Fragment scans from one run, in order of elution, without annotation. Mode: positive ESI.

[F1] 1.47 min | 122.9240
>40%:
78.9338 / 71.0575
10-40%:
88.9172 / 81.9391 / 67.0524
<10%:
78.9631

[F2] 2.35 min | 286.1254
>40%:
286.1285
10-40%:
246.8836 / 225.0209 / 198.1097 / 167.8939 / 145.9101 / 88.0753
<10%:
267.8373 / 213.9466 / 198.1714

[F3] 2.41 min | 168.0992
>40%:
168.1014 / 113.0309 / 84.9592
10-40%:
138.0113 / 126.9553 / 112.0058 / 110.0280 / 104.0259
<10%:
150.0547 / 113.0715 / 104.0631 / 94.0647 / 85.1169 / 56.9630

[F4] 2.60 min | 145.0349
>40%:
104.0086
10-40%:
96.9614 / 62.9816
<10%:
145.0368 / 123.0450 / 103.9529 / 97.9582 / 83.9389 / 47.9594

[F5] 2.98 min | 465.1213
>40%:
255.0461
10-40%:
465.1253 / 445.1143
<10%:
369.1639 / 255.7346 / 210.0724

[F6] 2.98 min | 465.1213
>40%:
445.1152
10-40%:
255.0482 / 219.0279 / 153.1480
<10%:
445.1913 / 299.0011 / 249.0304 / 192.9187

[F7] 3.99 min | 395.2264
>40%:
308.1577 / 112.0357 / 72.0802
10-40%:
308.1780 / 206.1288 / 152.0334
<10%:
136.0075 / 112.0595

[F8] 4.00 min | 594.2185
>40%:
489.1766
10-40%:
472.1515 / 120.0812
<10%:
548.2120 / 444.1597 / 429.1466 / 419.1562 / 373.1185 / 346.1233 / 312.0977 / 262.0857 / 181.0611 / 110.0592

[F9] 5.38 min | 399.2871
>40%:
381.1815 / 353.1862
10-40%:
182.0814
<10%:
363.1707 / 354.1899 / 240.1387 / 214.1595 / 200.1069 / 172.1119 / 144.0806

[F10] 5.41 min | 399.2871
>40%:
381.1819 / 353.1866
10-40%:
182.0817
<10%:
366.1576 / 363.1707 / 354.1898 / 240.1390 / 214.1589 / 200.1068 / 172.1121 / 144.0807

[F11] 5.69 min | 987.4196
>40%:
987.4206 / 969.4125
10-40%:
858.3447 / 787.3068 / 730.2848
<10%:
971.1038 / 962.6585 / 959.4200 / 951.4025 / 941.4051 / 899.3552 / 876.3369 / 876.2703 / 853.1473 / 841.3459 / 840.3334 / 796.2989 / 788.8910 / 769.2958 / 759.3120 / 752.2615 / 713.2418 / 702.2838 / 684.2730 / 616.2651 / 616.2425 / 491.6830 / 201.1223

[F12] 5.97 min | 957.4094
>40%:
686.2945
10-40%:
851.4171 / 743.3141 / 698.2942 / 688.3058 / 670.2936 / 615.2554 / 570.2352 / 558.2310 / 541.2091 / 513.2128 / 357.1627
<10%:
829.3497 / 782.3182 / 771.3103 / 741.3772 / 715.2911 / 672.2794 / 669.2654 / 641.2695 / 626.3033 / 598.2263 / 542.2263 / 531.2292 / 442.1729 / 359.1752 / 328.1336 / 84.0432

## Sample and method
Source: Aspergillus section Flavi
Mass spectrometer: Agilent Quadrupole Time-of-Flight LC/MS
Sample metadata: time: 7 days; extract: isopropanol:ethyl acetate (1:3) with 1% formic acid; material: agar culture plugs; medium: Czapek yeast agar (CYA)
Project: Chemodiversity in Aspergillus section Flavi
